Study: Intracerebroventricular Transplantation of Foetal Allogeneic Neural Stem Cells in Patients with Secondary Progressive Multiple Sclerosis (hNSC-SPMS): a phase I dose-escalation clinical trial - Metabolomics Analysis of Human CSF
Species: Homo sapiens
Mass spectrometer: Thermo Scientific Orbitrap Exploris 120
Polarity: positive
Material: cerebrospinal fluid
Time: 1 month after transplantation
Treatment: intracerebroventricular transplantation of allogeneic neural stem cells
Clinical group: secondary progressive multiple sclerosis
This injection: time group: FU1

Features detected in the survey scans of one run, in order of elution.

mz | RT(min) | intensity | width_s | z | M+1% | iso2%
800.1628 | 2.95 | 1.3e5 | 4 | - | - | -
338.3419 | 2.95 | 1.1e5 | 4 | 1 | 29 | -
771.5732 | 2.95 | 8.6e4 | 6 | 2 | 64 | -
821.0843 | 2.95 | 8.2e4 | 6 | - | - | -
145.9792 | 2.95 | 3.8e5 | 19 | - | - | -
840.1575 | 2.95 | 1.5e5 | 2 | 1 | 58 | 68
819.5740 | 2.95 | 1.4e5 | 8 | - | - | -
784.0777 | 2.95 | 1.4e5 | 6 | - | - | -
352.2911 | 2.95 | 1.3e5 | 7 | - | - | -
801.1610 | 2.95 | 1.2e5 | 3 | - | - | -
746.1554 | 2.95 | 5.5e4 | 2 | - | - | -
354.3368 | 2.95 | 4.8e4 | 3 | - | - | -
708.1700 | 2.96 | 2.3e5 | 11 | - | - | -
217.1046 | 2.96 | 6.4e4 | 22 | - | - | -
88.0758 | 2.96 | 6.1e4 | 15 | - | - | -
124.0871 | 2.96 | 7.5e5 | 1 | - | - | -
113.0711 | 2.96 | 7.5e5 | 1 | - | - | -
614.1430 | 2.96 | 2.5e5 | 2 | 1 | 44 | 34
619.0986 | 2.96 | 2.1e5 | 2 | 1 | 56 | 32
797.0842 | 2.96 | 9.1e4 | 6 | 2 | 104 | -
584.4737 | 2.96 | 7.4e4 | 3 | 1 | 42 | -
597.1167 | 2.96 | 7.2e4 | 1 | - | - | -
589.4291 | 2.96 | 6.4e4 | 3 | - | - | -
131.9619 | 2.96 | 6.3e4 | 6 | - | - | -
344.2891 | 2.96 | 5.2e4 | 6 | - | - | -
105.9536 | 2.97 | 6.0e5 | 2 | - | - | -
158.9640 | 2.97 | 3.6e5 | 7 | - | - | -
687.1667 | 2.97 | 1.7e5 | 1 | 1 | 59 | 37
727.5635 | 2.97 | 8.4e4 | 9 | - | - | -
687.1858 | 2.97 | 5.5e4 | 5 | - | - | -
832.0767 | 2.97 | 5.2e4 | 5 | - | - | -
429.0888 | 2.98 | 3.1e5 | 2 | 1 | 29 | 17
540.4474 | 2.98 | 1.6e5 | 4 | 1 | 27 | -
357.0493 | 2.98 | 6.7e4 | 1 | - | - | -
862.5534 | 2.98 | 5.3e4 | 2 | - | - | -
447.0996 | 2.98 | 2.3e5 | 2 | 1 | 37 | 21
545.4028 | 2.98 | 1.5e5 | 4 | 1 | 33 | -
685.1874 | 2.98 | 1.2e5 | 5 | 1 | 69 | -
792.2279 | 2.98 | 9.1e4 | 2 | 1 | 57 | 60
797.1830 | 2.98 | 8.1e4 | 2 | 1 | 66 | 54
775.1568 | 2.98 | 8.0e4 | 3 | - | - | -
732.2248 | 2.98 | 7.3e4 | 2 | 1 | 67 | -
356.2936 | 2.98 | 4.9e4 | 5 | - | - | -
343.7875 | 2.99 | 2.1e5 | 18 | - | - | -
496.4211 | 2.99 | 1.8e5 | 4 | - | - | -
256.2635 | 2.99 | 1.3e5 | 2 | - | - | -
100.1123 | 2.99 | 6.6e4 | 15 | - | - | -
413.0908 | 2.99 | 5.0e4 | 3 | - | - | -
501.3765 | 2.99 | 2.5e5 | 4 | 1 | 31 | -
821.5889 | 2.99 | 8.7e4 | 19 | - | - | -
754.0599 | 2.99 | 8.6e4 | 6 | 1 | 47 | -
124.9678 | 2.99 | 5.3e4 | 5 | - | - | -
105.0425 | 2.99 | 5.2e4 | 7 | - | - | -
161.9974 | 2.99 | 5.2e4 | 6 | - | - | -
110.5218 | 3.00 | 6.0e4 | 8 | - | - | -
581.1029 | 3.00 | 4.9e4 | 5 | - | - | -
806.0614 | 3.00 | 1.5e5 | 7 | - | - | -
457.3502 | 3.01 | 5.6e5 | 2 | 1 | 25 | -
452.3948 | 3.01 | 2.3e5 | 2 | 1 | 23 | -
619.0986 | 3.01 | 1.3e5 | 2 | 1 | 51 | 28
408.3685 | 3.01 | 2.4e5 | 2 | 1 | 25 | -
130.1591 | 3.01 | 1.3e5 | 22 | - | - | -
770.0626 | 3.01 | 1.2e5 | 7 | - | - | -
751.5728 | 3.01 | 7.0e4 | 8 | - | - | -
630.1930 | 3.01 | 6.6e4 | 6 | - | - | -
413.3239 | 3.02 | 5.0e5 | 2 | 1 | 20 | -
404.2361 | 3.02 | 1.9e5 | 23 | - | - | -
171.1492 | 3.02 | 9.1e4 | 22 | - | - | -
391.3420 | 3.02 | 6.0e4 | 2 | - | - | -
822.0917 | 3.02 | 4.9e4 | 6 | - | - | -
369.2976 | 3.02 | 3.4e5 | 2 | 1 | 19 | -
795.6091 | 3.02 | 1.6e5 | 14 | - | - | -
329.1596 | 3.02 | 1.2e5 | 13 | - | - | -
364.3422 | 3.02 | 1.2e5 | 4 | - | - | -
271.2268 | 3.02 | 9.7e4 | 11 | - | - | -
455.3344 | 3.02 | 9.5e4 | 1 | - | - | -
112.0181 | 3.02 | 6.2e4 | 7 | - | - | -
299.2581 | 3.02 | 5.6e4 | 4 | - | - | -
764.1802 | 3.02 | 5.5e4 | 3 | - | - | -
695.0968 | 3.02 | 4.8e4 | 4 | - | - | -
69.0446 | 3.03 | 1.2e5 | 22 | - | - | -
763.5951 | 3.03 | 6.0e4 | 5 | - | - | -
789.6209 | 3.03 | 1.1e5 | 4 | - | - | -
811.6692 | 3.03 | 1.0e5 | 4 | - | - | -
734.5694 | 3.03 | 6.8e4 | 12 | 1 | 68 | -
639.1008 | 3.03 | 5.5e4 | 1 | - | - | -
704.5788 | 3.04 | 5.7e5 | 30 | 1 | 24 | -
114.0735 | 3.04 | 4.8e5 | 2 | - | - | -
523.0976 | 3.04 | 4.6e5 | 2 | 1 | 43 | 23
745.1545 | 3.04 | 3.1e5 | 3 | 1 | 63 | 53
812.6150 | 3.04 | 2.2e5 | 15 | - | - | -
657.1121 | 3.04 | 2.2e5 | 2 | 1 | 55 | 42
579.1059 | 3.04 | 1.5e5 | 4 | 1 | 48 | -
613.1478 | 3.04 | 1.4e5 | 1 | - | - | -
725.0992 | 3.04 | 1.1e5 | 2 | 1 | 55 | -
563.0748 | 3.04 | 9.4e4 | 2 | 1 | 51 | -
475.0037 | 3.04 | 8.7e4 | 2 | - | - | -
900.5707 | 3.04 | 8.6e4 | 14 | - | - | -
618.1534 | 3.04 | 8.0e4 | 1 | - | - | -
796.6216 | 3.04 | 7.7e4 | 9 | - | - | -
546.1140 | 3.04 | 7.7e4 | 1 | - | - | -
375.0635 | 3.04 | 7.6e4 | 1 | - | - | -
794.6059 | 3.04 | 3.2e5 | 7 | - | - | -
840.1579 | 3.04 | 2.1e5 | 3 | 1 | 68 | 49
706.1725 | 3.04 | 2.0e5 | 1 | - | - | -
764.1597 | 3.04 | 2.0e5 | 2 | - | - | -
711.1280 | 3.04 | 1.9e5 | 1 | 1 | 66 | 37
765.1599 | 3.04 | 1.7e5 | 1 | 1 | 51 | -
729.5912 | 3.04 | 1.4e5 | 9 | - | - | -
744.5550 | 3.04 | 1.3e5 | 6 | 1 | 54 | -
845.1131 | 3.04 | 1.0e5 | 3 | - | - | -
772.5861 | 3.04 | 9.9e4 | 4 | 1 | 55 | -
846.1140 | 3.04 | 9.2e4 | 3 | 1 | 71 | 30
836.6153 | 3.04 | 8.9e4 | 11 | - | - | -
813.6853 | 3.04 | 7.6e4 | 4 | - | - | -
770.6062 | 3.04 | 7.1e4 | 5 | - | - | -
730.1228 | 3.04 | 6.6e4 | 1 | - | - | -
734.5708 | 3.04 | 6.4e4 | 7 | 1 | 72 | -
573.1474 | 3.04 | 6.2e4 | 1 | - | - | -
745.5945 | 3.04 | 5.5e4 | 8 | - | - | -
325.2714 | 3.04 | 5.4e4 | 4 | - | - | -
729.1231 | 3.04 | 5.2e4 | 2 | - | - | -
799.1625 | 3.05 | 4.2e5 | 3 | 1 | 75 | 57
794.2070 | 3.05 | 3.9e5 | 2 | 1 | 64 | 46
783.1673 | 3.05 | 1.9e5 | 3 | - | - | -
784.1676 | 3.05 | 1.6e5 | 2 | 1 | 55 | -
733.5580 | 3.05 | 1.5e5 | 8 | - | - | -
762.1807 | 3.05 | 1.1e5 | 4 | - | - | -
727.1436 | 3.05 | 9.3e4 | 3 | - | - | -
728.1436 | 3.05 | 7.1e4 | 3 | - | - | -
568.1919 | 3.05 | 7.0e4 | 2 | - | - | -
743.1751 | 3.05 | 6.1e4 | 4 | 1 | 71 | -
644.1902 | 3.05 | 8.2e5 | 1 | 1 | 48 | 33
778.2119 | 3.05 | 1.3e5 | 3 | 1 | 63 | 46
763.1811 | 3.05 | 9.9e4 | 3 | - | - | -
649.1455 | 3.06 | 6.4e5 | 1 | 1 | 53 | 34
100.0759 | 3.06 | 6.9e4 | 21 | - | - | -
113.0711 | 3.06 | 5.6e5 | 1 | - | - | -
124.0870 | 3.06 | 3.2e5 | 1 | - | - | -
87.0918 | 3.06 | 6.2e4 | 3 | - | - | -
109.0225 | 3.06 | 4.8e4 | 13 | - | - | -
105.9536 | 3.07 | 5.1e5 | 3 | - | - | -
352.7927 | 3.07 | 6.5e4 | 4 | - | - | -
144.9636 | 3.07 | 4.7e4 | 5 | - | - | -
793.5602 | 3.07 | 2.9e5 | 12 | - | - | -
227.9549 | 3.07 | 6.6e4 | 11 | - | - | -
614.1432 | 3.08 | 3.0e5 | 2 | 1 | 50 | 31
619.0985 | 3.08 | 2.8e5 | 2 | 1 | 56 | 33
362.9265 | 3.08 | 2.3e5 | 11 | - | - | -
294.9390 | 3.08 | 1.4e5 | 11 | - | - | -
88.1122 | 3.08 | 5.5e4 | 18 | - | - | -
229.1410 | 3.08 | 4.9e4 | 14 | - | - | -
158.9641 | 3.08 | 3.9e5 | 12 | - | - | -
782.0615 | 3.08 | 2.9e5 | 11 | 1 | 61 | -
795.0691 | 3.08 | 2.9e5 | 11 | - | - | -
247.1666 | 3.08 | 2.2e5 | 22 | 1 | 14 | -
769.5606 | 3.08 | 1.3e5 | 11 | - | - | -
916.5269 | 3.08 | 7.9e4 | 15 | - | - | -
695.0964 | 3.08 | 7.4e4 | 2 | - | - | -
768.5533 | 3.08 | 6.5e4 | 4 | 2 | 56 | -
690.1413 | 3.08 | 5.6e4 | 2 | 1 | 54 | -
105.9537 | 3.09 | 4.9e5 | 3 | - | - | -
343.2858 | 3.09 | 4.6e5 | 18 | 1 | 12 | -
387.1327 | 3.09 | 3.1e5 | 1 | - | - | -
794.0612 | 3.09 | 2.4e5 | 12 | - | - | -
430.9138 | 3.09 | 1.7e5 | 11 | - | - | -
770.5682 | 3.09 | 1.7e5 | 11 | 2 | 67 | -
369.1219 | 3.09 | 1.1e5 | 1 | - | - | -
216.9227 | 3.09 | 8.1e4 | 11 | - | - | -
817.5597 | 3.09 | 7.3e4 | 12 | 2 | 86 | -
792.5520 | 3.09 | 2.1e5 | 12 | - | - | -
820.0767 | 3.09 | 1.2e5 | 6 | - | - | -
797.0842 | 3.09 | 1.1e5 | 5 | 1 | 36 | -
753.0544 | 3.09 | 1.0e5 | 4 | 2 | 78 | -
457.3502 | 3.09 | 1.0e5 | 2 | - | - | -
785.0850 | 3.09 | 7.3e4 | 5 | - | - | -
808.0767 | 3.10 | 1.8e5 | 12 | - | - | -
449.1136 | 3.10 | 7.8e4 | 2 | - | - | -
872.2213 | 3.10 | 5.5e4 | 9 | - | - | -
181.0711 | 3.10 | 4.8e4 | 1 | - | - | -
228.1958 | 3.10 | 7.1e5 | 2 | 1 | 13 | -
209.1536 | 3.10 | 2.6e5 | 2 | - | - | -
244.1908 | 3.10 | 2.1e5 | 2 | - | - | -
208.1696 | 3.10 | 1.9e5 | 2 | - | - | -
198.1852 | 3.10 | 1.4e5 | 2 | - | - | -
191.1430 | 3.10 | 1.3e5 | 2 | - | - | -
237.0801 | 3.10 | 1.2e5 | 2 | - | - | -
498.1658 | 3.10 | 1.1e5 | 1 | - | - | -
173.1324 | 3.10 | 1.1e5 | 2 | - | - | -
376.3188 | 3.10 | 1.0e5 | 2 | - | - | -
209.1774 | 3.10 | 9.1e4 | 1 | - | - | -
354.3367 | 3.10 | 8.4e4 | 1 | - | - | -
515.1025 | 3.10 | 8.3e4 | 1 | - | - | -
522.2042 | 3.10 | 7.5e4 | 1 | - | - | -
597.1169 | 3.10 | 7.2e4 | 2 | - | - | -
250.1778 | 3.10 | 5.9e4 | 2 | - | - | -
840.1580 | 3.11 | 2.9e5 | 2 | 1 | 78 | 56
845.1134 | 3.11 | 2.3e5 | 1 | - | - | -
846.1139 | 3.11 | 2.1e5 | 2 | 1 | 84 | 45
174.1277 | 3.11 | 1.5e5 | 23 | - | - | -
413.3238 | 3.11 | 1.5e5 | 1 | - | - | -
805.1217 | 3.11 | 5.1e4 | 1 | - | - | -
429.0888 | 3.11 | 2.5e5 | 2 | 1 | 37 | 23
806.0612 | 3.11 | 1.5e5 | 12 | - | - | -
770.0625 | 3.11 | 1.3e5 | 10 | - | - | -
870.2235 | 3.11 | 1.2e5 | 9 | - | - | -
170.0964 | 3.11 | 9.2e4 | 22 | - | - | -
269.2111 | 3.11 | 6.6e4 | 12 | - | - | -
455.3345 | 3.11 | 4.8e5 | 2 | 1 | 23 | -
447.0998 | 3.11 | 3.5e5 | 2 | 1 | 36 | 23
469.0814 | 3.11 | 6.9e4 | 1 | - | - | -
854.2101 | 3.12 | 8.1e4 | 2 | - | - | -
110.5219 | 3.12 | 6.0e4 | 5 | - | - | -
552.1971 | 3.13 | 2.6e5 | 3 | 1 | 44 | -
557.1527 | 3.13 | 6.5e4 | 2 | - | - | -
859.1652 | 3.13 | 8.2e4 | 2 | 1 | 73 | 66
776.2329 | 3.14 | 2.2e5 | 3 | 1 | 59 | 48
781.1883 | 3.14 | 1.6e5 | 4 | 1 | 70 | 44
869.2227 | 3.14 | 1.6e5 | 10 | - | - | -
873.5430 | 3.14 | 1.1e5 | 16 | - | - | -
709.1488 | 3.14 | 1.1e5 | 2 | 1 | 60 | 37
800.1625 | 3.14 | 6.4e4 | 2 | - | - | -
864.2673 | 3.14 | 2.3e5 | 11 | 1 | 84 | -
867.2658 | 3.14 | 8.5e4 | 11 | 1 | 52 | -
352.7928 | 3.14 | 6.0e4 | 6 | - | - | -
832.0764 | 3.14 | 5.0e4 | 5 | 1 | 55 | -
356.2937 | 3.15 | 5.2e4 | 3 | - | - | -
521.2037 | 3.15 | 2.5e5 | 2 | 1 | 35 | 15
871.2214 | 3.15 | 8.9e4 | 11 | - | - | -
866.2657 | 3.16 | 1.5e5 | 11 | - | - | -
228.1958 | 3.16 | 7.2e5 | 2 | 1 | 13 | -
105.9537 | 3.16 | 5.0e5 | 3 | - | - | -
226.1802 | 3.16 | 4.6e5 | 2 | 1 | 12 | -
408.3085 | 3.16 | 4.3e5 | 2 | 1 | 20 | -
244.1908 | 3.16 | 4.2e5 | 2 | 1 | 12 | -
614.1431 | 3.16 | 3.0e5 | 2 | - | - | -
597.1166 | 3.16 | 1.3e5 | 1 | 1 | 46 | -
209.1536 | 3.16 | 1.2e5 | 2 | - | - | -
616.1400 | 3.16 | 1.1e5 | 2 | - | - | -
621.0954 | 3.16 | 9.6e4 | 2 | - | - | -
173.1324 | 3.16 | 7.5e4 | 1 | - | - | -
198.1852 | 3.16 | 7.0e4 | 1 | - | - | -
208.1695 | 3.16 | 6.9e4 | 1 | - | - | -
191.1431 | 3.16 | 5.7e4 | 1 | - | - | -
250.1777 | 3.16 | 5.2e4 | 2 | - | - | -
913.1985 | 3.17 | 1.1e5 | 3 | 1 | 77 | 70
158.0964 | 3.17 | 9.9e4 | 22 | - | - | -
110.5217 | 3.17 | 6.1e4 | 3 | - | - | -
110.0202 | 3.18 | 6.6e5 | 22 | - | - | -
571.1681 | 3.18 | 1.0e5 | 2 | 1 | 52 | -
105.9537 | 3.18 | 3.9e5 | 2 | - | - | -
89.5068 | 3.18 | 1.9e5 | 23 | - | - | -
912.1977 | 3.18 | 1.7e5 | 3 | - | - | -
135.0030 | 3.18 | 1.3e5 | 12 | - | - | -
80.0495 | 3.19 | 4.4e5 | 22 | - | - | -
102.1279 | 3.19 | 2.6e5 | 25 | - | - | -
764.1602 | 3.19 | 5.4e4 | 1 | 1 | 76 | -
124.0871 | 3.20 | 4.6e5 | 1 | - | - | -
113.0711 | 3.20 | 3.2e5 | 1 | - | - | -
154.9902 | 3.20 | 1.2e5 | 21 | - | - | -
141.9587 | 3.20 | 4.9e4 | 22 | - | - | -
765.5573 | 3.20 | 7.1e4 | 5 | - | - | -
598.1166 | 3.21 | 4.8e4 | 2 | - | - | -
110.5219 | 3.21 | 6.1e4 | 4 | - | - | -
596.1693 | 3.21 | 5.6e4 | 5 | - | - | -
840.1577 | 3.21 | 4.7e4 | 2 | - | - | -
579.1061 | 3.22 | 8.0e4 | 5 | 1 | 48 | -
799.1625 | 3.22 | 7.1e4 | 4 | 1 | 60 | -
794.2070 | 3.22 | 5.9e4 | 2 | - | - | -
855.2072 | 3.23 | 2.5e5 | 4 | 1 | 78 | 61
851.2522 | 3.23 | 2.0e5 | 4 | 1 | 78 | -
521.2035 | 3.23 | 1.0e5 | 1 | - | - | -
859.1655 | 3.23 | 7.4e4 | 2 | 1 | 74 | 83
536.6132 | 3.23 | 6.9e4 | 6 | - | - | -
789.5602 | 3.23 | 5.1e4 | 13 | - | - | -
248.1476 | 3.23 | 1.1e5 | 2 | - | - | -
140.0683 | 3.24 | 1.5e5 | 2 | - | - | -
685.4360 | 3.24 | 1.0e5 | 1 | 1 | 44 | -
267.2682 | 3.24 | 5.0e4 | 2 | - | - | -
630.1747 | 3.24 | 6.2e5 | 1 | 1 | 46 | 32
703.1175 | 3.24 | 1.3e5 | 2 | 1 | 56 | 46
639.1015 | 3.24 | 7.3e4 | 1 | - | - | -
657.1117 | 3.24 | 5.9e4 | 2 | - | - | -
917.1522 | 3.24 | 5.5e4 | 3 | 1 | 83 | 69
658.1127 | 3.24 | 4.7e4 | 1 | - | - | -
695.0968 | 3.24 | 7.2e5 | 2 | 1 | 58 | 41
635.1301 | 3.24 | 4.6e5 | 1 | 1 | 50 | 27
669.2416 | 3.24 | 4.5e5 | 3 | 1 | 59 | 31
664.2861 | 3.25 | 4.9e5 | 3 | 1 | 57 | 25
113.0711 | 3.25 | 3.4e5 | 1 | - | - | -
124.0871 | 3.25 | 3.0e5 | 1 | - | - | -
783.1674 | 3.25 | 2.0e5 | 2 | 1 | 53 | 43
83.0604 | 3.25 | 1.6e5 | 2 | - | - | -
763.0841 | 3.25 | 1.4e5 | 2 | 1 | 51 | 38
655.1045 | 3.25 | 9.6e4 | 2 | 1 | 43 | -
778.2120 | 3.25 | 6.8e4 | 2 | 1 | 73 | 65
710.1672 | 3.25 | 6.8e4 | 3 | - | - | -
103.9555 | 3.26 | 5.9e5 | 2 | - | - | -
182.9851 | 3.26 | 1.4e5 | 23 | - | - | -
805.0536 | 3.26 | 8.8e4 | 15 | - | - | -
595.1377 | 3.26 | 3.9e5 | 5 | - | - | -
114.0735 | 3.26 | 2.7e5 | 2 | - | - | -
667.1770 | 3.26 | 2.6e5 | 3 | 1 | 62 | -
912.1976 | 3.26 | 1.8e5 | 3 | 1 | 79 | 69
775.1568 | 3.26 | 1.2e5 | 2 | 1 | 62 | 36
113.9638 | 3.26 | 4.7e4 | 18 | - | - | -
702.2141 | 3.27 | 7.7e5 | 3 | 1 | 68 | 42
841.1582 | 3.27 | 5.3e4 | 1 | - | - | -
98.5122 | 3.27 | 2.8e5 | 22 | - | - | -
840.1577 | 3.27 | 6.1e4 | 1 | - | - | -
597.1346 | 3.28 | 1.1e5 | 3 | - | - | -
614.1442 | 3.29 | 6.0e5 | 3 | - | - | -
299.0618 | 3.29 | 5.7e5 | 3 | - | - | -
281.0518 | 3.29 | 3.1e5 | 3 | - | - | -
225.0429 | 3.29 | 2.9e5 | 3 | - | - | -
617.1200 | 3.29 | 4.9e5 | 4 | - | - | -
322.0778 | 3.29 | 3.7e5 | 3 | - | - | -
359.0285 | 3.29 | 3.4e5 | 2 | - | - | -
298.0818 | 3.29 | 3.3e5 | 2 | - | - | -
242.0737 | 3.29 | 3.3e5 | 3 | - | - | -
149.0449 | 3.29 | 3.1e5 | 2 | - | - | -
190.0713 | 3.29 | 2.8e5 | 2 | - | - | -
249.0585 | 3.29 | 2.3e5 | 3 | - | - | -
299.0794 | 3.29 | 2.2e5 | 2 | - | - | -
830.5685 | 3.30 | 7.9e5 | 3 | - | - | -
618.1272 | 3.30 | 6.3e5 | 2 | - | - | -
207.0323 | 3.30 | 4.0e5 | 2 | - | - | -
665.0879 | 3.30 | 3.1e5 | 2 | - | - | -
596.1375 | 3.30 | 2.9e5 | 5 | - | - | -
80.0369 | 3.30 | 2.4e5 | 4 | - | - | -
770.1253 | 3.30 | 1.9e5 | 2 | - | - | -
82.0482 | 3.30 | 1.1e5 | 4 | - | - | -
373.0807 | 3.30 | 4.1e5 | 2 | - | - | -
167.0554 | 3.30 | 3.7e5 | 2 | - | - | -
375.0950 | 3.30 | 2.4e5 | 2 | - | - | -
73.0465 | 3.30 | 2.0e5 | 3 | - | - | -
850.5541 | 3.30 | 2.0e5 | 5 | - | - | -
654.2103 | 3.31 | 6.2e5 | 2 | - | - | -
264.0902 | 3.31 | 4.2e5 | 2 | - | - | -
382.0444 | 3.31 | 2.6e5 | 2 | - | - | -
250.0558 | 3.31 | 2.0e5 | 2 | - | - | -
281.0465 | 3.31 | 1.7e5 | 2 | - | - | -
249.0623 | 3.31 | 1.5e5 | 2 | - | - | -
341.0180 | 3.31 | 1.2e5 | 2 | - | - | -
769.1257 | 3.31 | 2.7e5 | 2 | - | - | -
788.6123 | 3.31 | 2.2e5 | 3 | - | - | -
754.5360 | 3.31 | 2.0e5 | 3 | - | - | -
692.1385 | 3.31 | 1.5e5 | 1 | - | - | -
550.6289 | 3.32 | 6.2e5 | 27 | - | - | -
615.1436 | 3.32 | 4.0e5 | 3 | 1 | 63 | -
702.2143 | 3.32 | 3.6e5 | 2 | - | - | -
114.0735 | 3.32 | 2.6e5 | 2 | - | - | -
766.5740 | 3.32 | 2.3e5 | 3 | 1 | 66 | -
796.5829 | 3.32 | 1.7e5 | 1 | - | - | -
447.0998 | 3.32 | 1.5e5 | 2 | - | - | -
520.1394 | 3.32 | 2.4e5 | 3 | - | - | -
793.0537 | 3.32 | 1.9e5 | 2 | - | - | -
343.2858 | 3.32 | 1.9e5 | 2 | - | - | -
80.0495 | 3.33 | 5.0e5 | 3 | - | - | -
704.2122 | 3.33 | 1.3e5 | 2 | - | - | -
147.9774 | 3.33 | 1.1e5 | 1 | - | - | -
124.0870 | 3.33 | 9.7e4 | 1 | - | - | -
147.9837 | 3.33 | 5.3e5 | 2 | - | - | -
145.9792 | 3.33 | 1.9e5 | 2 | - | - | -
69.0447 | 3.33 | 1.5e5 | 2 | - | - | -
130.1591 | 3.33 | 1.4e5 | 2 | - | - | -
113.0711 | 3.33 | 1.3e5 | 2 | - | - | -
686.1828 | 3.33 | 2.7e5 | 2 | 1 | 59 | 37
691.1382 | 3.33 | 1.5e5 | 2 | - | - | -
667.1768 | 3.33 | 8.4e4 | 2 | - | - | -
791.5760 | 3.33 | 7.1e4 | 5 | - | - | -
100.1123 | 3.33 | 7.1e4 | 1 | - | - | -
216.9227 | 3.33 | 7.0e4 | 1 | - | - | -
352.2911 | 3.33 | 5.4e4 | 1 | - | - | -
753.0556 | 3.33 | 4.8e4 | 1 | - | - | -
780.1911 | 3.34 | 6.9e5 | 2 | - | - | -
781.1913 | 3.34 | 5.6e5 | 2 | 1 | 64 | 36
783.0696 | 3.34 | 9.6e4 | 2 | - | - | -
755.5397 | 3.34 | 5.6e4 | 4 | - | - | -
560.1318 | 3.34 | 6.4e5 | 20 | - | - | -
89.5068 | 3.34 | 1.5e5 | 2 | - | - | -
693.1172 | 3.34 | 1.2e5 | 2 | 1 | 46 | -
788.5571 | 3.34 | 1.0e5 | 4 | - | - | -
727.1425 | 3.34 | 6.3e4 | 1 | - | - | -
685.4358 | 3.34 | 6.2e4 | 2 | 1 | 63 | -
766.5371 | 3.34 | 6.2e4 | 1 | - | - | -
693.1354 | 3.34 | 6.1e4 | 2 | - | - | -
688.1625 | 3.34 | 5.8e4 | 1 | - | - | -
383.2041 | 3.34 | 5.6e4 | 2 | - | - | -
919.1527 | 3.34 | 5.5e4 | 1 | - | - | -
918.1539 | 3.34 | 5.1e4 | 1 | - | - | -
748.1520 | 3.34 | 4.7e4 | 7 | - | - | -
790.5731 | 3.35 | 1.7e5 | 5 | - | - | -
386.2752 | 3.35 | 1.5e5 | 2 | 2 | 46 | -
778.5361 | 3.35 | 5.7e4 | 5 | - | - | -
932.2052 | 3.35 | 5.3e4 | 1 | - | - | -
267.2683 | 3.35 | 5.6e4 | 2 | - | - | -
381.2976 | 3.36 | 6.8e5 | 1 | 1 | 29 | -
248.1476 | 3.36 | 1.8e5 | 2 | 2 | 26 | -
739.6066 | 3.36 | 1.3e5 | 1 | 1 | 53 | -
